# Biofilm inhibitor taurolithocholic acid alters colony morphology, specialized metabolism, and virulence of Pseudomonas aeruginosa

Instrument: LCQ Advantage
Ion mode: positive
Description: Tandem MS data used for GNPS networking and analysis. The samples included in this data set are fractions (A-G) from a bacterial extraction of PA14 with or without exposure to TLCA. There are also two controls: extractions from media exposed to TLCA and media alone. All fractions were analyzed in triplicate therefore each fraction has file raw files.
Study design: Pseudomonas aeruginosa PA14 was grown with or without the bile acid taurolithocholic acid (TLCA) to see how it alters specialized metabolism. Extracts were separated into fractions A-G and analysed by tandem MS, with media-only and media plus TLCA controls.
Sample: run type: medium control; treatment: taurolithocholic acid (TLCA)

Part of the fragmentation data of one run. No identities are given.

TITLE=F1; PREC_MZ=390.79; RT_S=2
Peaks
	m/z=148.89 relInt=999
	m/z=278.67 relInt=634
	m/z=166.70 relInt=461
	m/z=260.41 relInt=209
	m/z=277.90 relInt=43

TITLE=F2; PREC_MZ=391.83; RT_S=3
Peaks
	m/z=148.90 relInt=999
	m/z=278.67 relInt=816
	m/z=166.64 relInt=500
	m/z=260.16 relInt=172
	m/z=260.77 relInt=53
	m/z=277.71 relInt=41

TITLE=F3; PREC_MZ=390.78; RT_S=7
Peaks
	m/z=148.92 relInt=999
	m/z=278.65 relInt=701
	m/z=166.66 relInt=458
	m/z=260.44 relInt=161
	m/z=112.56 relInt=47

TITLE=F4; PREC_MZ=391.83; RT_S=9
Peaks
	m/z=148.92 relInt=999
	m/z=278.66 relInt=761
	m/z=166.67 relInt=549
	m/z=260.39 relInt=216

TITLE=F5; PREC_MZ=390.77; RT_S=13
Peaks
	m/z=148.91 relInt=999
	m/z=278.63 relInt=786
	m/z=166.67 relInt=542
	m/z=260.07 relInt=119
	m/z=260.69 relInt=40

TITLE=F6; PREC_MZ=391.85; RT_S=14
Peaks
	m/z=148.91 relInt=999
	m/z=278.65 relInt=831
	m/z=166.69 relInt=499
	m/z=260.29 relInt=214
	m/z=112.58 relInt=48

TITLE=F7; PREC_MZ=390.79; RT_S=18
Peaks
	m/z=148.89 relInt=999
	m/z=166.67 relInt=531
	m/z=278.71 relInt=531
	m/z=260.36 relInt=170

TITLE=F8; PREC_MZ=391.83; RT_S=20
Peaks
	m/z=148.88 relInt=999
	m/z=278.69 relInt=797
	m/z=166.67 relInt=575
	m/z=260.40 relInt=210
	m/z=277.99 relInt=65

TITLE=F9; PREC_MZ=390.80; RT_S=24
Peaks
	m/z=148.92 relInt=999
	m/z=278.65 relInt=645
	m/z=166.67 relInt=482
	m/z=260.35 relInt=199

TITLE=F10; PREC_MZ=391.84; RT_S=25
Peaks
	m/z=148.94 relInt=999
	m/z=278.65 relInt=806
	m/z=166.68 relInt=545
	m/z=260.21 relInt=193

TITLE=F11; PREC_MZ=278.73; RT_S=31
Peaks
	m/z=204.40 relInt=999
	m/z=148.80 relInt=472
	m/z=166.46 relInt=327
	m/z=260.80 relInt=104
	m/z=218.90 relInt=86
	m/z=161.62 relInt=82
	m/z=250.86 relInt=55

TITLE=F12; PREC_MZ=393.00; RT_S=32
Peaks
	m/z=148.92 relInt=999
	m/z=279.73 relInt=776
	m/z=149.90 relInt=548
	m/z=166.67 relInt=526
	m/z=278.94 relInt=421
	m/z=261.52 relInt=391
	m/z=167.74 relInt=208
	m/z=280.77 relInt=183
	m/z=260.25 relInt=109
	m/z=112.70 relInt=78
	m/z=150.85 relInt=57
	m/z=168.72 relInt=51
	m/z=259.33 relInt=43
	m/z=113.70 relInt=40

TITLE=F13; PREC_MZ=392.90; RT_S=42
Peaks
	m/z=148.95 relInt=999
	m/z=279.75 relInt=809
	m/z=278.73 relInt=503
	m/z=166.69 relInt=444
	m/z=149.98 relInt=427
	m/z=167.64 relInt=322
	m/z=260.61 relInt=217
	m/z=261.42 relInt=163
	m/z=280.69 relInt=145
	m/z=150.94 relInt=53
	m/z=259.60 relInt=44

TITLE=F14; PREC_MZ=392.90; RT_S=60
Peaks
	m/z=148.88 relInt=999
	m/z=279.70 relInt=650
	m/z=149.93 relInt=539
	m/z=166.67 relInt=405
	m/z=167.70 relInt=300
	m/z=278.74 relInt=287
	m/z=260.90 relInt=176
	m/z=261.71 relInt=86
	m/z=259.87 relInt=65
	m/z=150.82 relInt=57

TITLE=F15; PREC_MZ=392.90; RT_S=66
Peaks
	m/z=279.62 relInt=999
	m/z=148.91 relInt=979
	m/z=149.94 relInt=906
	m/z=166.73 relInt=629
	m/z=278.72 relInt=497
	m/z=167.70 relInt=347
	m/z=261.47 relInt=307
	m/z=280.68 relInt=148
	m/z=260.45 relInt=105
	m/z=112.86 relInt=70
	m/z=259.80 relInt=64
	m/z=150.88 relInt=49
	m/z=258.98 relInt=42

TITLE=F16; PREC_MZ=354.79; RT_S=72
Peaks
	m/z=284.52 relInt=999
	m/z=355.15 relInt=319
	m/z=266.79 relInt=149
	m/z=338.83 relInt=92
	m/z=265.80 relInt=55
	m/z=268.86 relInt=54

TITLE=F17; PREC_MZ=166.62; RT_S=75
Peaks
	m/z=148.76 relInt=999
	m/z=104.79 relInt=856
	m/z=120.87 relInt=156
	m/z=96.68 relInt=133
	m/z=125.16 relInt=98
	m/z=131.10 relInt=42

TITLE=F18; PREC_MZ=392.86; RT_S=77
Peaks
	m/z=148.96 relInt=999
	m/z=279.66 relInt=867
	m/z=149.95 relInt=563
	m/z=166.73 relInt=520
	m/z=278.65 relInt=397
	m/z=261.40 relInt=245
	m/z=260.52 relInt=122
	m/z=167.70 relInt=101
	m/z=150.97 relInt=67
	m/z=112.70 relInt=58
	m/z=166.04 relInt=57

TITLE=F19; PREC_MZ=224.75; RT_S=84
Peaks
	m/z=180.79 relInt=999
	m/z=224.94 relInt=202
	m/z=196.71 relInt=77
	m/z=140.82 relInt=75
	m/z=150.58 relInt=51
	m/z=204.99 relInt=50

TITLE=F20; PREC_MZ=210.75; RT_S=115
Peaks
	m/z=148.75 relInt=999
	m/z=166.86 relInt=420
	m/z=182.88 relInt=377
	m/z=164.79 relInt=150
	m/z=110.72 relInt=111
	m/z=152.97 relInt=97
	m/z=210.82 relInt=88
	m/z=192.59 relInt=82
	m/z=104.88 relInt=81
	m/z=98.78 relInt=77
	m/z=100.55 relInt=54
	m/z=83.03 relInt=54

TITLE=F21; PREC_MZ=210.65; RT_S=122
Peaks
	m/z=148.95 relInt=999
	m/z=166.83 relInt=756
	m/z=192.72 relInt=604
	m/z=182.63 relInt=346
	m/z=167.74 relInt=193
	m/z=154.75 relInt=152
	m/z=135.92 relInt=149
	m/z=164.83 relInt=138
	m/z=132.57 relInt=98
	m/z=191.83 relInt=91
	m/z=110.83 relInt=82
	m/z=210.68 relInt=72
	m/z=149.72 relInt=41

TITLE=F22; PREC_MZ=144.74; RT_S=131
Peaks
	m/z=126.77 relInt=999
	m/z=125.93 relInt=354
	m/z=144.83 relInt=201
	m/z=98.66 relInt=187
	m/z=107.27 relInt=62

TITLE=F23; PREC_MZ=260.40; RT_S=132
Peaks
	m/z=241.88 relInt=999
	m/z=232.62 relInt=886
	m/z=242.69 relInt=707
	m/z=230.12 relInt=636
	m/z=135.85 relInt=619
	m/z=250.14 relInt=397
	m/z=216.88 relInt=329
	m/z=257.32 relInt=313
	m/z=237.09 relInt=282
	m/z=228.04 relInt=212
	m/z=246.47 relInt=200
	m/z=170.89 relInt=166
	m/z=215.53 relInt=135
	m/z=196.76 relInt=127

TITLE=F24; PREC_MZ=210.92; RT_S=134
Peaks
	m/z=148.83 relInt=999
	m/z=211.03 relInt=931
	m/z=192.61 relInt=658
	m/z=182.89 relInt=508
	m/z=167.03 relInt=177
	m/z=125.84 relInt=118
	m/z=182.02 relInt=113
	m/z=183.75 relInt=91
	m/z=122.77 relInt=65
	m/z=178.71 relInt=64
	m/z=180.66 relInt=46

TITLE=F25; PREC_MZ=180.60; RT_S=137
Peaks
	m/z=162.66 relInt=999
	m/z=180.90 relInt=310
	m/z=148.40 relInt=186
	m/z=122.75 relInt=139
	m/z=166.18 relInt=99
	m/z=80.52 relInt=83
	m/z=152.42 relInt=76
	m/z=150.85 relInt=65
	m/z=165.38 relInt=47
	m/z=134.46 relInt=46

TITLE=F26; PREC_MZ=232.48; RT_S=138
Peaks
	m/z=214.73 relInt=999
	m/z=168.85 relInt=208
	m/z=186.03 relInt=154
	m/z=191.80 relInt=145
	m/z=214.10 relInt=136
	m/z=232.43 relInt=117
	m/z=191.05 relInt=116
	m/z=219.46 relInt=115
	m/z=207.71 relInt=71
	m/z=196.90 relInt=71
	m/z=199.75 relInt=52
	m/z=187.48 relInt=45

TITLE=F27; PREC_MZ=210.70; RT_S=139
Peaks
	m/z=148.86 relInt=999
	m/z=192.55 relInt=240
	m/z=150.23 relInt=165
	m/z=210.89 relInt=153
	m/z=166.96 relInt=132
	m/z=164.79 relInt=124
	m/z=182.62 relInt=114
	m/z=178.63 relInt=83
	m/z=85.84 relInt=74
	m/z=162.82 relInt=70
	m/z=147.55 relInt=66
	m/z=190.28 relInt=63
	m/z=163.85 relInt=61
	m/z=195.48 relInt=50

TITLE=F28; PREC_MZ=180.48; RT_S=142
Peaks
	m/z=162.69 relInt=999
	m/z=152.74 relInt=264
	m/z=148.90 relInt=251
	m/z=165.53 relInt=166
	m/z=122.74 relInt=140
	m/z=119.98 relInt=120
	m/z=72.47 relInt=87
	m/z=109.06 relInt=71
	m/z=150.27 relInt=70
	m/z=105.70 relInt=70
	m/z=136.55 relInt=57

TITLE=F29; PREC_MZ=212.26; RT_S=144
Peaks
	m/z=194.78 relInt=999
	m/z=193.93 relInt=618
	m/z=184.84 relInt=377
	m/z=202.63 relInt=244
	m/z=176.03 relInt=230
	m/z=157.52 relInt=205
	m/z=195.39 relInt=131
	m/z=182.97 relInt=120
	m/z=149.71 relInt=111
	m/z=197.08 relInt=106
	m/z=112.24 relInt=71
	m/z=166.45 relInt=62
	m/z=153.89 relInt=60
	m/z=190.23 relInt=48

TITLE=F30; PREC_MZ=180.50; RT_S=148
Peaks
	m/z=162.63 relInt=999
	m/z=180.83 relInt=424
	m/z=148.47 relInt=277
	m/z=122.73 relInt=195
	m/z=134.78 relInt=178
	m/z=104.76 relInt=121
	m/z=166.43 relInt=87
	m/z=124.73 relInt=72
	m/z=144.69 relInt=65
	m/z=149.49 relInt=51
	m/z=170.28 relInt=44

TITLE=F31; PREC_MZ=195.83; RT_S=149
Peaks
	m/z=163.64 relInt=999
	m/z=181.26 relInt=812
	m/z=178.67 relInt=195
	m/z=166.86 relInt=170
	m/z=162.98 relInt=132
	m/z=179.82 relInt=102
	m/z=112.96 relInt=72
	m/z=176.82 relInt=57
	m/z=79.00 relInt=50
	m/z=195.97 relInt=49

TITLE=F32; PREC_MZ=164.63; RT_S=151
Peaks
	m/z=150.54 relInt=999
	m/z=132.64 relInt=594
	m/z=149.52 relInt=496
	m/z=164.89 relInt=370
	m/z=133.40 relInt=364
	m/z=131.77 relInt=284
	m/z=117.67 relInt=250
	m/z=136.63 relInt=194
	m/z=108.77 relInt=190
	m/z=145.36 relInt=179
	m/z=102.60 relInt=156
	m/z=119.65 relInt=107
	m/z=100.57 relInt=106
	m/z=122.97 relInt=79

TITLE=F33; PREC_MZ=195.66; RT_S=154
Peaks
	m/z=163.68 relInt=999
	m/z=181.32 relInt=600
	m/z=176.78 relInt=303
	m/z=132.70 relInt=147
	m/z=166.72 relInt=137
	m/z=162.54 relInt=134
	m/z=88.17 relInt=93
	m/z=141.11 relInt=90
	m/z=179.90 relInt=86
	m/z=196.06 relInt=75
	m/z=167.71 relInt=64
	m/z=131.76 relInt=58

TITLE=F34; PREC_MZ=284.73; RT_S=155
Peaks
	m/z=266.75 relInt=999
	m/z=150.52 relInt=453
	m/z=256.80 relInt=383
	m/z=285.03 relInt=370
	m/z=267.91 relInt=359
	m/z=248.89 relInt=319
	m/z=252.33 relInt=304
	m/z=270.72 relInt=280
	m/z=240.63 relInt=237
	m/z=220.65 relInt=197
	m/z=165.73 relInt=175
	m/z=266.03 relInt=136
	m/z=231.01 relInt=119
	m/z=239.03 relInt=117

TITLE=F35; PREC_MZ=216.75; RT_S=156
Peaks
	m/z=198.61 relInt=999
	m/z=110.65 relInt=422
	m/z=216.89 relInt=209
	m/z=128.85 relInt=172
	m/z=202.58 relInt=159
	m/z=98.90 relInt=144
	m/z=148.16 relInt=136
	m/z=182.90 relInt=133
	m/z=155.47 relInt=94
	m/z=157.69 relInt=84
	m/z=122.07 relInt=83
	m/z=188.97 relInt=82
	m/z=173.96 relInt=81
	m/z=201.54 relInt=75

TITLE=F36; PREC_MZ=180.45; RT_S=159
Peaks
	m/z=162.72 relInt=999
	m/z=122.64 relInt=419
	m/z=166.67 relInt=220
	m/z=152.71 relInt=199
	m/z=134.70 relInt=198
	m/z=178.77 relInt=146
	m/z=147.81 relInt=105
	m/z=161.42 relInt=105
	m/z=120.74 relInt=102
	m/z=148.51 relInt=82
	m/z=118.07 relInt=61
	m/z=136.68 relInt=50

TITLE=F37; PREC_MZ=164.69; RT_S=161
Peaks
	m/z=150.54 relInt=999
	m/z=149.65 relInt=574
	m/z=132.68 relInt=552
	m/z=164.88 relInt=494
	m/z=133.36 relInt=299
	m/z=146.40 relInt=171
	m/z=106.48 relInt=168
	m/z=138.71 relInt=129
	m/z=120.51 relInt=108
	m/z=135.97 relInt=84
	m/z=134.33 relInt=83
	m/z=93.64 relInt=75
	m/z=105.30 relInt=57
	m/z=58.64 relInt=48

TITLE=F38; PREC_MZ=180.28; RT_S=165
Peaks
	m/z=162.72 relInt=999
	m/z=104.69 relInt=352
	m/z=166.39 relInt=268
	m/z=151.24 relInt=237
	m/z=148.77 relInt=218
	m/z=123.04 relInt=204
	m/z=134.50 relInt=169
	m/z=147.80 relInt=147
	m/z=161.90 relInt=116
	m/z=152.73 relInt=76
	m/z=180.46 relInt=59
	m/z=153.88 relInt=51
	m/z=120.62 relInt=42
	m/z=165.46 relInt=41

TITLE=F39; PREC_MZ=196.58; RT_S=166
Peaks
	m/z=163.55 relInt=999
	m/z=181.41 relInt=789
	m/z=168.86 relInt=310
	m/z=178.19 relInt=232
	m/z=180.48 relInt=176
	m/z=112.69 relInt=163
	m/z=196.90 relInt=159
	m/z=178.84 relInt=155
	m/z=151.69 relInt=147
	m/z=172.80 relInt=96
	m/z=182.42 relInt=86
	m/z=164.61 relInt=83
	m/z=154.64 relInt=63
	m/z=162.56 relInt=47

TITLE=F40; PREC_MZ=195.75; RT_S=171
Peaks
	m/z=163.64 relInt=999
	m/z=181.36 relInt=741
	m/z=195.78 relInt=251
	m/z=180.06 relInt=214
	m/z=162.73 relInt=148
	m/z=178.46 relInt=121
	m/z=176.80 relInt=73
	m/z=166.36 relInt=65
	m/z=106.81 relInt=50
	m/z=132.90 relInt=48
	m/z=88.61 relInt=47
	m/z=148.69 relInt=43

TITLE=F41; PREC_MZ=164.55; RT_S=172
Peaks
	m/z=150.52 relInt=999
	m/z=149.50 relInt=584
	m/z=164.85 relInt=482
	m/z=132.62 relInt=470
	m/z=133.62 relInt=420
	m/z=146.72 relInt=390
	m/z=131.69 relInt=274
	m/z=136.60 relInt=139
	m/z=117.69 relInt=112
	m/z=122.70 relInt=94
	m/z=105.18 relInt=93
	m/z=134.79 relInt=76
	m/z=119.54 relInt=76
	m/z=120.73 relInt=59

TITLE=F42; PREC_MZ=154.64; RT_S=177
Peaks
	m/z=112.86 relInt=999
	m/z=126.80 relInt=735
	m/z=136.77 relInt=729
	m/z=140.60 relInt=518
	m/z=108.84 relInt=352
	m/z=92.72 relInt=296
	m/z=122.69 relInt=209
	m/z=137.93 relInt=194
	m/z=154.57 relInt=182
	m/z=70.69 relInt=111
	m/z=110.56 relInt=89
	m/z=98.66 relInt=85
	m/z=94.73 relInt=51

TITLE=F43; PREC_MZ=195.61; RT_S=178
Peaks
	m/z=162.60 relInt=999
	m/z=163.51 relInt=876
	m/z=176.86 relInt=834
	m/z=178.97 relInt=584
	m/z=181.46 relInt=503
	m/z=195.92 relInt=455
	m/z=132.70 relInt=445
	m/z=166.76 relInt=403
	m/z=167.83 relInt=363
	m/z=184.01 relInt=338
	m/z=158.76 relInt=228
	m/z=177.65 relInt=215
	m/z=88.74 relInt=203
	m/z=180.18 relInt=157

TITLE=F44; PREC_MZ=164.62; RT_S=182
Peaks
	m/z=150.47 relInt=999
	m/z=132.66 relInt=846
	m/z=149.59 relInt=801
	m/z=164.58 relInt=606
	m/z=133.82 relInt=278
	m/z=106.82 relInt=271
	m/z=136.84 relInt=268
	m/z=119.75 relInt=267
	m/z=131.64 relInt=267
	m/z=93.90 relInt=255
	m/z=104.69 relInt=194
	m/z=117.45 relInt=166
	m/z=107.86 relInt=148
	m/z=146.53 relInt=104

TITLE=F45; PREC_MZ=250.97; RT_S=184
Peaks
	m/z=250.95 relInt=999
	m/z=222.69 relInt=332
	m/z=232.84 relInt=206
	m/z=233.72 relInt=139
	m/z=179.08 relInt=110
	m/z=218.60 relInt=91
	m/z=165.80 relInt=89
	m/z=174.58 relInt=73
	m/z=177.78 relInt=66
	m/z=116.60 relInt=57
	m/z=138.29 relInt=44
	m/z=110.02 relInt=23
	m/z=189.87 relInt=22

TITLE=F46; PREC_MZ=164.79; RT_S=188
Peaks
	m/z=132.70 relInt=999
	m/z=150.49 relInt=736
	m/z=149.79 relInt=710
	m/z=120.67 relInt=467
	m/z=146.53 relInt=348
	m/z=164.71 relInt=322
	m/z=105.27 relInt=293
	m/z=131.45 relInt=275
	m/z=102.58 relInt=197
	m/z=133.68 relInt=174
	m/z=128.76 relInt=136
	m/z=136.74 relInt=83
	m/z=145.56 relInt=45

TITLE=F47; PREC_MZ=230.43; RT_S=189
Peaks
	m/z=212.62 relInt=999
	m/z=211.47 relInt=619
	m/z=116.30 relInt=598
	m/z=184.74 relInt=406
	m/z=97.01 relInt=297
	m/z=174.39 relInt=294
	m/z=187.64 relInt=261
	m/z=201.34 relInt=256
	m/z=138.90 relInt=253
	m/z=216.76 relInt=143

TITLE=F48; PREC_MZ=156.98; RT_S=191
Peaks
	m/z=138.83 relInt=999
	m/z=156.89 relInt=227
	m/z=120.92 relInt=205
	m/z=109.74 relInt=132
	m/z=82.56 relInt=115
	m/z=110.72 relInt=85
	m/z=57.55 relInt=70
	m/z=68.79 relInt=46
	m/z=100.62 relInt=44
	m/z=126.83 relInt=40

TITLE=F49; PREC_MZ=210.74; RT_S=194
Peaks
	m/z=148.79 relInt=999
	m/z=166.76 relInt=432
	m/z=192.67 relInt=292
	m/z=122.87 relInt=252
	m/z=211.05 relInt=238
	m/z=196.58 relInt=185
	m/z=182.71 relInt=168
	m/z=104.63 relInt=127
	m/z=149.81 relInt=108
	m/z=140.09 relInt=95
	m/z=193.55 relInt=46

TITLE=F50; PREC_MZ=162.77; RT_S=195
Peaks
	m/z=106.59 relInt=999
	m/z=163.03 relInt=757
	m/z=130.75 relInt=352
	m/z=144.72 relInt=279
	m/z=117.89 relInt=245
	m/z=148.57 relInt=231
	m/z=131.44 relInt=189
	m/z=101.94 relInt=166
	m/z=133.46 relInt=162
	m/z=116.73 relInt=154
	m/z=149.48 relInt=128
	m/z=100.46 relInt=103
	m/z=87.50 relInt=52

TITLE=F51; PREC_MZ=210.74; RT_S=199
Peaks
	m/z=148.86 relInt=999
	m/z=182.87 relInt=335
	m/z=210.81 relInt=326
	m/z=166.77 relInt=166
	m/z=91.02 relInt=157
	m/z=193.79 relInt=152
	m/z=178.57 relInt=90
	m/z=196.13 relInt=72
	m/z=199.67 relInt=67
	m/z=192.80 relInt=60
	m/z=108.70 relInt=50
	m/z=146.49 relInt=46

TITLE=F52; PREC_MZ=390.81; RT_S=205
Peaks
	m/z=148.93 relInt=999
	m/z=278.70 relInt=723
	m/z=166.68 relInt=518
	m/z=260.38 relInt=190
	m/z=112.47 relInt=41

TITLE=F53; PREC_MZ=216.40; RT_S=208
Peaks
	m/z=198.69 relInt=999
	m/z=170.57 relInt=327
	m/z=197.79 relInt=230
	m/z=216.78 relInt=185
	m/z=128.95 relInt=151
	m/z=173.51 relInt=141
	m/z=152.70 relInt=133
	m/z=162.98 relInt=113
	m/z=146.72 relInt=112
	m/z=100.50 relInt=95
	m/z=160.75 relInt=94
	m/z=156.39 relInt=78
	m/z=159.30 relInt=70
	m/z=116.51 relInt=67

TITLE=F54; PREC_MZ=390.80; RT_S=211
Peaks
	m/z=148.91 relInt=999
	m/z=278.67 relInt=726
	m/z=166.65 relInt=537
	m/z=260.37 relInt=225
	m/z=277.88 relInt=50

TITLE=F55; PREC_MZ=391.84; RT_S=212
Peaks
	m/z=148.91 relInt=999
	m/z=278.65 relInt=837
	m/z=166.65 relInt=554
	m/z=260.37 relInt=255
	m/z=112.69 relInt=48

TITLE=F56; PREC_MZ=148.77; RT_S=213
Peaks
	m/z=116.62 relInt=999
	m/z=134.37 relInt=995
	m/z=148.90 relInt=570
	m/z=130.02 relInt=444
	m/z=106.72 relInt=97
	m/z=115.69 relInt=81
	m/z=120.38 relInt=64
	m/z=102.78 relInt=60
	m/z=135.00 relInt=45

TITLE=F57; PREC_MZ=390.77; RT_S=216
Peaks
	m/z=148.89 relInt=999
	m/z=278.66 relInt=809
	m/z=166.68 relInt=631
	m/z=260.40 relInt=219

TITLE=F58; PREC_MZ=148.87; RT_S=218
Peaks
	m/z=116.60 relInt=999
	m/z=148.88 relInt=629
	m/z=134.42 relInt=516
	m/z=138.57 relInt=230
	m/z=72.87 relInt=185
	m/z=129.50 relInt=185
	m/z=104.98 relInt=172
	m/z=130.72 relInt=153
	m/z=102.61 relInt=146
	m/z=84.64 relInt=88
	m/z=133.72 relInt=80
	m/z=120.30 relInt=50

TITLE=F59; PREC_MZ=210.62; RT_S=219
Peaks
	m/z=148.92 relInt=999
	m/z=166.75 relInt=509
	m/z=196.31 relInt=404
	m/z=210.82 relInt=386
	m/z=182.75 relInt=289
	m/z=94.56 relInt=131
	m/z=164.52 relInt=124
	m/z=165.62 relInt=123
	m/z=195.06 relInt=97
	m/z=193.81 relInt=96
	m/z=192.76 relInt=92
	m/z=178.70 relInt=81
	m/z=191.62 relInt=76
	m/z=174.80 relInt=74

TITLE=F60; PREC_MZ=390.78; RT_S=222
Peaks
	m/z=148.86 relInt=999
	m/z=278.66 relInt=749
	m/z=166.66 relInt=376
	m/z=260.32 relInt=169
